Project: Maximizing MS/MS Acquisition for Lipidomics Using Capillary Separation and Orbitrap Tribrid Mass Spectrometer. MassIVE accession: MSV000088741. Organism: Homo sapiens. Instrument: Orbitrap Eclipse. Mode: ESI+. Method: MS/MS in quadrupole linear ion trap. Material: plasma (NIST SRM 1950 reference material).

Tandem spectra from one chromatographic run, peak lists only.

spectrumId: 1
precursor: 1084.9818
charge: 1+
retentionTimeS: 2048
mz: [85.982, 184.097, 449.369, 526.267, 552.365, 637.587, 658.783, 950.649]
intensity: [45, 84, 928, 47, 50, 46, 999, 55]

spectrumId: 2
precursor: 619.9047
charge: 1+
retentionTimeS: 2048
mz: [251.293, 253.320, 264.322, 265.209, 283.336, 601.657]
intensity: [118, 79, 999, 850, 125, 70]

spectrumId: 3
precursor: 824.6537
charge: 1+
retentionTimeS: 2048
mz: [184.182, 185.096, 305.929, 642.673, 766.593]
intensity: [999, 121, 67, 106, 84]

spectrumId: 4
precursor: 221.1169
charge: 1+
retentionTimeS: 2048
mz: [56.928, 72.985, 74.018, 87.068, 88.027, 91.051, 92.015, 95.071, 96.115, 137.119, 138.127, 143.035, 161.924, 166.018, 180.113, 207.068]
intensity: [121, 999, 510, 108, 55, 829, 472, 69, 78, 48, 72, 41, 55, 122, 209, 43]

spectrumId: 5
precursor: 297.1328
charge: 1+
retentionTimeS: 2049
mz: [54.930, 56.971, 69.058, 71.023, 73.012, 74.934, 79.026, 81.086, 82.934, 85.113, 91.043, 93.128, 95.127, 97.108, 108.995, 121.109, 123.158, 133.122, 139.038, 199.058, 225.045, 226.036, 227.025, 228.957, 264.995, 279.235, 281.132, 282.961]
intensity: [239, 376, 167, 168, 264, 74, 103, 322, 174, 98, 270, 127, 120, 210, 102, 137, 86, 125, 122, 75, 377, 199, 999, 92, 83, 78, 127, 288]

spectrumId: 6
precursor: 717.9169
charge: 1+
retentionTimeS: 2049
mz: [184.015, 356.861, 358.743, 384.796, 386.424, 386.754, 401.735, 402.816, 428.053, 428.852, 443.684, 469.815, 470.853, 484.888, 485.699, 495.767, 512.993, 516.691, 516.997, 523.603, 523.948, 544.838, 545.265, 551.823, 565.905, 566.854, 581.026, 607.951]
intensity: [999, 125, 164, 135, 170, 330, 127, 121, 131, 421, 183, 156, 477, 118, 142, 190, 556, 135, 95, 157, 246, 106, 155, 121, 126, 144, 277, 368]

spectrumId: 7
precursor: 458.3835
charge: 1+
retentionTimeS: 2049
mz: [57.051, 70.957, 85.061, 88.054, 108.968, 121.038, 127.119, 131.098, 139.097, 165.119, 180.993, 185.074, 198.908, 203.026, 216.953, 308.023, 308.383, 311.229, 331.951, 398.219, 458.385]
intensity: [52, 69, 42, 113, 225, 56, 999, 45, 45, 88, 166, 45, 103, 356, 48, 112, 289, 74, 47, 57, 170]

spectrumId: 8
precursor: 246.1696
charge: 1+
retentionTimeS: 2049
mz: [54.911, 56.908, 69.001, 70.994, 83.046, 93.003, 95.023, 96.067, 97.010, 99.057, 100.992, 109.022, 111.006, 115.065, 119.036, 141.013, 155.095, 159.913, 161.011, 161.893, 165.166, 185.885, 190.197, 199.992, 211.074, 217.990, 229.166, 235.897]
intensity: [158, 86, 406, 106, 122, 62, 122, 50, 100, 79, 119, 116, 99, 999, 120, 60, 81, 91, 86, 265, 64, 55, 63, 54, 98, 89, 65, 79]

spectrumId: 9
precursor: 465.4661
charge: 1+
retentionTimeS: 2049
mz: [56.925, 69.068, 70.955, 73.005, 83.079, 85.118, 95.007, 109.075, 111.090, 123.021, 125.090, 135.105, 149.057, 191.186, 205.134, 209.140, 223.152, 237.119, 251.295, 343.845, 353.650, 360.041, 361.989, 381.403, 381.833, 432.001, 432.451, 447.351]
intensity: [737, 253, 580, 413, 310, 689, 450, 323, 429, 298, 275, 438, 337, 578, 312, 411, 211, 282, 316, 245, 480, 377, 999, 341, 263, 340, 307, 271]

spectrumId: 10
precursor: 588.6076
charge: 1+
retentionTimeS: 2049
mz: [238.224, 252.262, 266.262, 356.754, 371.775]
intensity: [179, 999, 141, 96, 52]

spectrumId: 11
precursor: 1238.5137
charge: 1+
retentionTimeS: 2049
mz: [133.914, 264.175, 264.728, 378.176, 384.823, 390.334, 426.740, 468.790, 538.875, 563.121, 570.641, 578.857, 579.675, 616.673, 618.720, 620.905, 621.236, 642.201, 643.783, 668.204, 741.292, 747.941, 759.284, 798.505, 976.274, 1006.188, 1025.154, 1082.592]
intensity: [152, 999, 157, 141, 268, 152, 200, 199, 332, 120, 320, 157, 141, 291, 173, 320, 166, 129, 121, 165, 146, 163, 179, 149, 178, 143, 146, 146]

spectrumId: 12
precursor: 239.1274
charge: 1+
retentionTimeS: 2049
mz: [54.891, 56.910, 59.059, 69.018, 71.036, 73.015, 81.097, 83.120, 89.093, 91.016, 95.029, 97.097, 105.032, 109.088, 119.108, 121.031, 122.873, 133.050, 137.050, 149.026, 155.037, 164.987, 179.143, 183.119, 193.225, 197.111, 211.182, 221.081]
intensity: [106, 515, 131, 320, 130, 504, 173, 159, 606, 882, 214, 155, 577, 276, 120, 140, 109, 240, 108, 216, 114, 183, 143, 153, 212, 126, 147, 999]
